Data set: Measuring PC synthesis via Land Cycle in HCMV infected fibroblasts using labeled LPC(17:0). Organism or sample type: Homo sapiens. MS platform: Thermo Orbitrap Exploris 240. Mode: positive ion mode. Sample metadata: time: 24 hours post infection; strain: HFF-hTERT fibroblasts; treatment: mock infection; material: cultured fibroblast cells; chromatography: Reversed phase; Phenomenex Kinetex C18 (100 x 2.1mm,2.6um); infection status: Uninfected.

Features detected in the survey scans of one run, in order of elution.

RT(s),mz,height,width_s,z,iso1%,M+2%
505,654.5769,1.4e5,4,-,-,-
505,637.6245,1.4e5,4,-,-,-
505,650.6449,1.1e5,3,-,-,-
505,889.6496,8.4e4,5,-,-,-
505,399.3377,8.0e4,4,-,-,-
505,742.6197,7.0e4,4,-,-,-
506,629.5115,6.4e5,7,-,-,-
506,811.6664,3.9e5,10,1,38,-
506,822.5991,3.8e5,6,-,-,-
506,852.6917,8.8e4,4,-,-,-
506,634.5427,8.0e4,8,-,-,-
506,713.6801,7.6e4,5,-,-,-
507,780.6710,2.4e5,4,1,50,-
507,861.6799,2.1e5,9,-,-,-
507,663.4953,1.4e5,5,-,-,-
507,856.6700,9.7e4,15,-,-,-
507,752.6578,6.7e4,4,-,-,-
507,708.6502,5.3e5,8,1,51,15
507,481.4251,4.2e5,6,1,38,-
507,899.8031,2.5e5,4,1,64,-
507,596.5270,1.2e5,4,-,-,-
507,844.5789,1.1e5,4,-,-,-
507,610.5768,9.0e4,2,-,-,-
507,675.6657,8.7e4,3,-,-,-
507,618.6179,7.2e4,3,-,-,-
507,556.5344,7.1e4,3,-,-,-
507,873.6409,6.7e4,6,-,-,-
508,712.6453,7.4e5,5,1,47,30
508,313.2737,6.9e5,5,1,23,-
508,823.6032,1.9e5,7,-,-,-
508,669.5781,1.4e5,4,-,-,-
508,569.5141,1.1e5,4,-,-,-
508,635.5031,1.0e5,4,-,-,-
508,660.4881,9.4e4,7,-,-,-
508,620.5978,8.4e5,7,1,41,8
508,656.6183,4.1e5,5,1,46,-
508,721.7184,2.8e5,6,1,47,-
508,628.5867,2.8e5,4,-,-,-
508,630.5148,2.8e5,8,-,-,-
508,607.4700,2.1e5,4,1,46,-
508,862.6855,1.4e5,8,-,-,-
508,1160.0036,1.1e5,3,-,-,-
508,888.6470,1.0e5,15,-,-,-
508,747.7157,1.0e5,4,-,-,-
508,890.7445,7.8e4,4,-,-,-
508,706.5386,7.7e4,36,-,-,-
508,906.6159,7.2e4,7,-,-,-
509,838.6853,7.9e5,8,-,-,-
509,846.6794,7.4e5,4,1,54,17
509,800.6521,3.8e5,13,-,-,-
509,629.5883,1.9e5,7,1,42,-
509,648.5555,1.6e5,6,1,37,-
509,659.4832,1.2e5,4,-,-,-
509,653.5117,1.2e5,4,-,-,-
509,925.8181,9.1e4,4,-,-,-
509,377.1959,6.9e4,8,-,-,-
510,823.6648,6.6e5,8,1,36,-
510,824.6979,6.6e5,4,1,46,-
510,855.6666,2.8e5,14,-,-,-
510,806.6877,1.1e5,3,-,-,-
510,899.6517,8.0e4,5,-,-,-
510,551.5510,7.7e5,5,1,38,-
510,652.6716,3.6e5,4,1,44,-
510,848.6530,1.5e5,13,-,-,-
510,573.5330,1.0e5,4,-,-,-
510,355.0700,6.9e4,13,-,-,-
510,922.6587,6.5e4,5,-,-,-
511,905.6692,2.2e5,8,-,-,-
511,819.1890,1.6e5,6,-,-,-
511,380.3524,1.6e5,5,-,-,-
512,763.7290,4.8e5,6,1,54,16
512,854.6634,4.2e5,14,-,-,-
512,684.5902,2.9e5,4,1,50,-
512,818.1882,1.8e5,6,-,-,-
512,820.1881,1.4e5,4,1,69,-
512,782.6061,8.6e5,8,1,49,23
512,849.6817,5.1e5,8,1,46,-
512,804.5888,3.4e5,7,1,57,-
512,826.5697,1.4e5,6,1,54,-
512,749.7137,1.1e5,5,1,72,-
512,610.4102,8.5e4,23,-,-,-
512,814.5604,8.1e4,33,-,-,-
512,591.5826,7.4e4,4,-,-,-
513,756.6350,3.0e5,6,1,53,-
513,648.6287,1.2e5,3,-,-,-
513,793.5933,1.1e5,4,-,-,-
513,799.6698,9.1e4,14,-,-,-
513,816.5789,7.3e4,12,-,-,-
513,578.5873,6.5e4,4,-,-,-
513,701.6816,8.6e5,4,1,43,14
513,622.5430,7.9e5,4,1,47,-
513,339.2894,6.2e5,5,1,22,-
513,740.6574,4.9e5,5,1,44,11
513,582.5506,4.4e5,4,1,39,-
513,633.4859,2.6e5,6,1,45,-
513,595.5296,2.6e5,5,1,46,-
513,661.5184,2.4e5,4,1,31,-
513,825.6557,2.3e5,24,-,-,-
513,859.6952,2.3e5,9,-,-,-
513,332.3208,2.1e5,3,-,-,-
